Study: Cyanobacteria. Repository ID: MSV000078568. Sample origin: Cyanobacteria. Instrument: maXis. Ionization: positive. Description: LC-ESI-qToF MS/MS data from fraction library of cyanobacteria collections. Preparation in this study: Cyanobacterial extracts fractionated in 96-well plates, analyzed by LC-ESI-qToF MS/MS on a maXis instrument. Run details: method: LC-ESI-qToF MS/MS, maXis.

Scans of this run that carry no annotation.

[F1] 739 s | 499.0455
MZ rel_int
159.043 0.413
220.219 0.103
227.067 1.000
295.094 0.198
363.107 0.180
455.541 0.101
456.552 0.152
496.543 0.101
496.818 0.178
497.517 0.101

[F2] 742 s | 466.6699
MZ rel_int
91.000 0.365
130.024 0.426
227.009 0.426
228.012 0.365
283.246 0.504
381.251 0.400
395.337 0.400
463.413 0.469
463.896 0.974
464.395 1.000

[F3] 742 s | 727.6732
MZ rel_int
174.186 0.108
191.206 0.112
227.005 0.103
471.430 0.147
499.427 0.106
591.072 0.106
664.606 0.114
685.612 1.000
686.614 0.462
725.692 0.312

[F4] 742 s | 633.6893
MZ rel_int
159.004 0.285
227.007 0.344
295.010 0.144
296.346 0.106
325.315 0.108
363.017 0.247
431.020 0.148
499.022 0.140
544.506 0.108
631.647 1.000

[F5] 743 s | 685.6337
MZ rel_int
135.074 0.073
142.976 0.067
227.000 0.105
259.203 0.068
313.349 0.108
356.308 0.111
617.704 0.130
683.608 1.000
683.702 0.136
683.783 0.080

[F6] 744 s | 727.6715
MZ rel_int
111.146 0.053
133.146 0.063
469.395 0.227
470.401 0.052
497.434 0.158
498.437 0.050
664.708 0.051
685.610 0.259
686.612 0.136
725.699 1.000

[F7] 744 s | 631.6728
MZ rel_int
122.128 0.153
159.002 0.372
159.045 0.212
227.010 0.555
247.208 0.159
363.017 1.000
431.020 0.257
457.241 0.150
595.497 0.153
629.629 0.369

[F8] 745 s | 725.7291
MZ rel_int
226.953 0.124
307.226 0.141
469.275 1.000
470.282 0.275
497.307 0.312
498.314 0.194
685.437 0.353
686.440 0.183
722.527 0.153
723.441 0.141

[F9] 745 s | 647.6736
MZ rel_int
135.005 0.331
149.097 0.331
299.169 0.351
336.277 0.351
346.309 0.331
379.145 0.338
435.237 0.345
644.518 0.372
645.380 0.466
645.505 1.000

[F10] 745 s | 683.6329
MZ rel_int
266.290 0.505
495.280 0.621
543.412 0.534
547.445 0.592
582.314 0.515
613.346 0.515
636.531 0.534
681.437 1.000
681.582 0.544
681.782 0.534

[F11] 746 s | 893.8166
MZ rel_int
474.242 0.026
538.216 0.031
539.240 1.000
540.243 0.337
541.245 0.079
555.242 0.030
571.267 0.032
581.238 0.030
614.267 0.026
615.257 0.058

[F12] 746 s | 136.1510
MZ rel_int
93.054 0.074
107.076 0.123
108.071 0.093
111.870 0.113
119.073 0.099
120.081 0.306
121.087 1.000
122.094 0.191
124.084 0.117
134.095 0.135

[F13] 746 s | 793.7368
MZ rel_int
226.949 0.063
469.272 0.178
497.312 0.116
564.460 0.073
725.516 1.000
726.521 0.556
727.522 0.121
728.532 0.069
790.484 0.102
791.475 0.076

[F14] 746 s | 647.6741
MZ rel_int
327.317 0.477
361.240 0.522
362.923 0.613
379.918 0.576
481.263 0.477
499.385 0.486
644.420 0.882
644.482 0.504
645.376 0.784
645.457 1.000

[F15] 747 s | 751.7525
MZ rel_int
226.953 0.124
285.243 0.175
286.243 0.134
339.289 0.215
469.275 1.000
470.284 0.288
471.271 0.163
473.248 0.124
523.322 0.437
525.323 0.122

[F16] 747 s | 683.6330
MZ rel_int
199.092 0.510
226.947 0.765
271.150 0.529
291.169 0.539
379.924 0.569
399.194 0.500
613.336 0.774
617.543 0.598
681.376 1.000
681.555 0.569

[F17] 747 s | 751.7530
MZ rel_int
185.043 0.140
211.201 0.135
285.239 0.295
313.275 0.118
447.299 0.162
469.277 1.000
470.282 0.781
495.294 0.124
523.324 0.504
524.327 0.257

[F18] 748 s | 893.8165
MZ rel_int
523.222 0.026
538.231 0.027
539.242 1.000
540.244 0.369
541.248 0.106
554.228 0.028
555.227 0.033
615.259 0.049
725.518 0.047
825.471 0.026

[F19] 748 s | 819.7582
MZ rel_int
469.279 0.068
470.285 0.058
523.324 0.077
751.532 1.000
752.536 0.534
753.539 0.189
815.510 0.069
816.516 0.122
816.649 0.052
817.464 0.058

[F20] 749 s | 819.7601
MZ rel_int
469.280 0.117
470.275 0.061
523.326 0.054
751.533 1.000
752.534 0.395
753.538 0.122
754.544 0.041
773.514 0.055
815.511 0.031
816.519 0.048

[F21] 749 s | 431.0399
MZ rel_int
158.962 0.215
226.951 1.000
228.958 0.128
230.983 0.084
309.274 0.076
324.357 0.077
397.237 0.081
429.182 0.099
429.229 0.094
429.315 0.111

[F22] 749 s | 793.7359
MZ rel_int
226.952 0.134
469.273 0.125
470.286 0.127
497.313 0.107
564.472 0.124
725.512 1.000
726.516 0.327
727.513 0.132
790.482 0.164
791.466 0.100

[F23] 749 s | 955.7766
MZ rel_int
226.948 0.158
539.243 0.151
564.314 0.140
751.531 1.000
752.535 0.477
753.541 0.155
773.511 0.206
909.490 0.223
910.485 0.126
953.657 0.155

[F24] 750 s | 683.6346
MZ rel_int
279.127 0.533
385.229 0.611
427.319 0.600
443.130 0.555
463.327 0.622
595.442 0.789
613.341 1.000
680.510 0.644
681.396 0.878
681.530 0.589

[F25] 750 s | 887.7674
MZ rel_int
226.950 0.053
362.929 0.097
467.535 0.082
469.272 0.111
523.326 0.053
539.240 0.574
615.266 0.050
751.531 1.000
752.537 0.370
753.536 0.104

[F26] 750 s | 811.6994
MZ rel_int
150.128 0.246
270.981 0.252
301.214 0.283
455.313 0.246
555.223 0.596
556.218 0.708
583.246 1.000
751.538 0.347
809.466 0.216
809.566 0.356

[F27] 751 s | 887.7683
MZ rel_int
226.949 0.151
467.543 0.074
469.275 0.152
497.308 0.096
523.322 0.091
539.241 0.578
751.531 1.000
752.537 0.460
753.540 0.119
884.587 0.078

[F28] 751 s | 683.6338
MZ rel_int
141.054 0.942
175.033 0.942
226.953 1.000
291.223 0.923
311.282 0.827
376.248 0.827
463.245 0.923
619.427 0.923
681.555 0.923
681.874 0.827

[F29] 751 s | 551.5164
MZ rel_int
118.098 0.547
130.161 0.621
157.083 0.558
270.318 0.558
282.317 0.852
481.271 1.000
482.269 0.558
548.567 0.568
548.837 0.558
549.475 0.673
